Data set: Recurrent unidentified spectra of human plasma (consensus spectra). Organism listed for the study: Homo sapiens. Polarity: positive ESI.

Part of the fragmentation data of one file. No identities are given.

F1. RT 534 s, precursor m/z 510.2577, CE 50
m/z (Th)     height
-------------------------
70.0655      51
74.0240      32
84.0447      26
84.0811      100
86.0967      29
102.0552     25
129.1025     37
166.0534     41
183.1493     26
213.0871     51

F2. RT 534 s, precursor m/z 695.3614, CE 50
m/z (Th)     height
-------------------------
70.0643      25
72.0799      50
84.0799      38
102.0541     100
127.0493     61
129.1014     89
145.0599     25
175.1181     46
186.1229     38
256.0921     61

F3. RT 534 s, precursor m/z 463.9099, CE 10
m/z (Th)     height
-------------------------
145.0593     4
256.0919     2
358.7053     2
394.2239     2
415.8918     3
443.7583     5
444.2600     2
457.9062     11
458.2403     8
463.9096     100

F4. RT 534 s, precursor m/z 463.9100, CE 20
m/z (Th)     height
-------------------------
117.0645     28
145.0595     51
256.0919     32
274.1027     24
358.7056     26
394.2244     52
443.7587     100
444.2600     47
457.9062     64
458.2404     46

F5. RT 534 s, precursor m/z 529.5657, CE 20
m/z (Th)     height
-------------------------
156.0748     2
231.0595     2
346.0870     2
452.8799     2
453.2153     2
500.2403     2
523.5623     4
523.8947     4
524.2272     3
529.5655     100

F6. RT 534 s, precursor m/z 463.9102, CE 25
m/z (Th)     height
-------------------------
72.0793      27
102.0536     35
117.0645     36
145.0595     42
256.0920     34
358.7055     28
394.2243     72
443.7586     100
444.2603     42
457.9062     28

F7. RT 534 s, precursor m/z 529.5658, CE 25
m/z (Th)     height
-------------------------
110.0692     11
156.0748     16
203.0646     10
231.0596     15
346.0870     17
452.8809     12
500.2410     15
523.5619     16
523.8946     16
529.5654     100

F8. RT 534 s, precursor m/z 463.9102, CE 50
m/z (Th)     height
-------------------------
72.0793      100
84.0429      26
84.0793      32
99.0539      22
102.0536     53
104.0516     21
129.1010     70
175.1178     33
186.1225     20
203.1204     21

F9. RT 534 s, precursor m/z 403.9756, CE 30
m/z (Th)     height
-------------------------
60.0431      36
70.0639      57
84.0795      17
86.0952      27
120.0797     100
129.1012     59
175.1180     33
227.1020     20
272.1712     50
359.2036     53

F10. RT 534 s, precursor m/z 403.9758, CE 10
m/z (Th)     height
-------------------------
120.0794     2
272.1712     3
359.2030     5
369.8764     5
395.2191     3
399.4725     23
399.7229     22
399.9732     10
400.2231     4
403.9751     100

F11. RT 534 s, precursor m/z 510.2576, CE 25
m/z (Th)     height
-------------------------
84.0812      20
129.1026     33
166.0535     100
171.1130     13
242.1866     18
259.0752     9
277.0855     40
295.0960     26
329.2186     40
481.1594     15

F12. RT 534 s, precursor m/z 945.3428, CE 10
m/z (Th)     height
-------------------------
448.1673     19
603.1891     7
612.2254     19
678.2208     45
741.2681     90
742.2707     14
870.3108     72
871.3134     11
928.3189     10
945.3426     100

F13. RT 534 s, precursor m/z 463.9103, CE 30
m/z (Th)     height
-------------------------
72.0793      90
102.0536     74
117.0644     60
145.0595     51
203.1202     46
256.0919     51
358.7056     45
394.2242     100
443.7587     94
444.2600     46

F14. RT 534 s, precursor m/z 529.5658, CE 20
m/z (Th)     height
-------------------------
88.0395      11
110.0715     13
156.0768     30
185.0555     10
203.0662     18
231.0611     34
346.0880     36
500.2413     18
500.7416     10
529.5651     100

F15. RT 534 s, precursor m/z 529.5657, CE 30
m/z (Th)     height
-------------------------
88.0371      52
110.0692     91
156.0749     100
185.0539     54
203.0646     46
231.0596     57
271.1024     36
346.0870     63
500.2412     44
529.5653     35

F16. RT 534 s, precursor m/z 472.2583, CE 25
m/z (Th)     height
-------------------------
70.0653      14
72.0810      8
86.0966      20
101.0712     10
102.0550     9
116.0708     100
197.1285     14
203.1027     19
215.1390     24
353.1819     8

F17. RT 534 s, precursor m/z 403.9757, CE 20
m/z (Th)     height
-------------------------
60.0431      37
86.0952      23
120.0797     100
129.1012     17
272.1713     70
359.2034     97
394.9698     17
395.2183     28
395.4678     18
399.4724     15

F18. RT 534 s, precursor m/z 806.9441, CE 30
m/z (Th)     height
-------------------------
129.0995     99
257.1222     58
367.2072     37
385.2175     43
462.2806     43
480.2912     34
481.2748     100
498.3020     46
798.4324     56
806.9429     45

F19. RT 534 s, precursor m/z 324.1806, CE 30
m/z (Th)     height
-------------------------
80.9468      5
87.0431      5
100.0749     26
128.1062     29
135.0020     6
192.0802     34
193.0837     12
210.9500     6
257.0577     5
324.1803     100

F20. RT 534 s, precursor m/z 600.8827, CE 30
m/z (Th)     height
-------------------------
154.0862     64
171.1128     100
172.0968     54
197.1285     13
215.1390     70
232.1653     17
306.2024     25
342.2020     17
385.2437     24
421.7710     15

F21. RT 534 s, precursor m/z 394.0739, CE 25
m/z (Th)     height
-------------------------
218.0423     100
219.0458     8
321.8331     4
352.7995     5
394.0743     9

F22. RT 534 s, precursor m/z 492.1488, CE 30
m/z (Th)     height
-------------------------
70.0286      23
72.0806      100
240.1343     36
301.0742     98
307.0738     30
321.0716     18
330.0766     40
359.0894     44
376.1135     31
390.1118     23

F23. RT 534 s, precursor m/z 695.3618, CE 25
m/z (Th)     height
-------------------------
175.1166     6
256.0911     3
274.1015     6
405.1424     6
443.7568     3
476.2152     4
493.2916     4
504.2116     6
558.8113     4
695.3610     100

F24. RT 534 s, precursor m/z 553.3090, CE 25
m/z (Th)     height
-------------------------
154.0861     2
171.1128     2
172.0967     6
215.1387     2
553.3084     100

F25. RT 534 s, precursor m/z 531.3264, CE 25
m/z (Th)     height
-------------------------
154.0863     37
171.1128     100
172.0969     60
215.1390     37
336.7175     35
400.2493     28
421.7703     40
485.3019     25
522.3213     54
531.3262     48

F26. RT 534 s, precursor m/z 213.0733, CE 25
m/z (Th)     height
-------------------------
84.9597      38
88.9524      13
130.9327     13
131.9298     62
149.9403     64
149.9611     22
169.9326     20
185.1031     32
194.0924     29
213.0739     100

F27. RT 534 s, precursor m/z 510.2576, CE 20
m/z (Th)     height
-------------------------
84.0810      14
129.1024     23
166.0533     100
242.1863     25
276.1011     15
277.0854     29
295.0958     39
329.2183     78
330.2221     11
481.1595     29

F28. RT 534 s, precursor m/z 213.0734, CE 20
m/z (Th)     height
-------------------------
84.9597      6
125.9862     3
127.0364     9
131.9297     12
149.9403     12
149.9611     3
169.9325     4
185.1030     7
194.0922     5
213.0734     100

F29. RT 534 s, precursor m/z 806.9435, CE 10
m/z (Th)     height
-------------------------
798.9343     1
806.9426     100

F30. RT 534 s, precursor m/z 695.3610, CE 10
m/z (Th)     height
-------------------------
695.3607     100
